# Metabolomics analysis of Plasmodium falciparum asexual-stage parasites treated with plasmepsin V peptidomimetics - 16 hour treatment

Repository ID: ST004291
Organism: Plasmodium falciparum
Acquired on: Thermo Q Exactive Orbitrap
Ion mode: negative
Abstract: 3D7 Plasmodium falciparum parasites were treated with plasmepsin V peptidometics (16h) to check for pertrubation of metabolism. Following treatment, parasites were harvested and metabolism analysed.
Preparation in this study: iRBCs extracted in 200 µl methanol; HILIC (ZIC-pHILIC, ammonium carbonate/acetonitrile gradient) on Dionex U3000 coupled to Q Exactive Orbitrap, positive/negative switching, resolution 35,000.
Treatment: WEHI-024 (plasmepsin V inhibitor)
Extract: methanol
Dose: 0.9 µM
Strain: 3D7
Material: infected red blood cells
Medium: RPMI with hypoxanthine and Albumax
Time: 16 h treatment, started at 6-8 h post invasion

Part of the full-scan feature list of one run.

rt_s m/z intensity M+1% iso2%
846 149.009 8.5e4 - -
846 366.893 7.9e4 - -
847 168.036 1.9e5 - -
847 174.828 1.8e5 - -
847 199.171 1.0e5 - -
847 203.984 9.0e4 - -
847 717.692 8.1e4 - -
847 643.759 7.2e4 - -
847 217.069 5.7e4 - -
848 491.897 3.0e5 - -
848 493.895 2.5e5 - -
848 651.117 1.6e5 - -
848 455.940 1.4e5 - -
848 362.898 1.2e5 - -
848 395.096 1.1e5 - -
848 135.895 9.7e4 - -
848 391.831 8.6e4 - -
849 215.016 3.2e5 - -
849 567.828 2.1e5 - -
849 613.162 1.9e5 21 -
849 215.005 1.6e5 - -
849 549.035 1.0e5 - -
849 214.987 9.3e4 - -
849 597.387 9.3e4 - -
849 689.074 8.8e4 - -
850 92.933 2.0e5 - -
850 717.479 2.0e5 - -
850 136.863 1.5e5 - -
850 254.078 1.2e5 - -
850 288.066 1.1e5 - -
850 453.941 9.9e4 - -
850 383.100 9.7e4 - -
850 342.053 9.6e4 - -
850 511.079 7.7e4 - -
851 328.059 1.6e5 - -
851 160.842 1.5e5 - -
851 162.839 1.3e5 - -
851 132.946 1.2e5 - -
851 495.893 7.8e4 - -
852 277.928 1.5e5 - -
852 188.056 1.4e5 - -
852 279.925 1.0e5 - -
852 234.882 7.8e4 - -
852 190.039 5.5e4 - -
853 306.113 2.4e5 - -
853 205.992 2.4e5 - -
853 622.968 6.6e4 - -
853 367.106 1.6e5 - -
853 143.046 7.3e4 - -
853 475.102 7.1e4 - -
853 306.144 6.9e4 - -
853 103.999 5.9e4 - -
853 351.860 5.2e4 - -
854 306.017 1.2e5 - -
854 306.124 1.2e5 - -
854 220.032 1.1e5 - -
854 248.811 1.1e5 - -
854 112.986 6.3e4 - -
854 366.109 5.3e4 - -
855 246.814 1.1e5 - -
855 252.988 5.3e4 - -
856 241.951 1.5e5 - -
856 256.236 6.7e4 - -
856 227.995 6.7e4 - -
856 186.029 5.8e4 - -
856 219.979 5.3e4 - -
857 168.043 1.6e5 - -
857 230.846 1.1e5 - -
857 299.088 6.9e4 - -
857 243.948 6.1e4 - -
857 191.984 5.4e4 - -
858 310.127 1.9e5 - -
858 172.882 1.6e5 - -
858 381.989 1.5e5 - -
858 174.879 8.3e4 - -
859 155.066 2.5e5 - -
859 228.848 1.9e5 - -
859 310.794 1.4e5 - -
859 250.093 1.1e5 - -
859 312.791 8.9e4 89 -
860 223.985 1.4e5 - -
860 267.975 1.4e5 - -
860 100.986 1.2e5 - -
860 272.838 1.0e5 - -
860 372.794 6.2e4 - -
861 90.971 1.1e5 - -
861 305.930 7.6e4 - -
861 410.750 6.8e4 - -
861 329.975 5.2e4 - -
863 122.985 9.5e4 - -
863 218.007 9.0e4 - -
863 144.976 6.9e4 - -
864 192.018 2.3e5 - -
864 282.015 1.6e5 - -
864 381.968 1.3e5 - -
864 152.012 7.6e4 - -
864 247.984 6.2e4 - -
864 329.931 5.7e4 - -
864 174.017 5.7e4 - -
864 116.968 5.6e4 - -
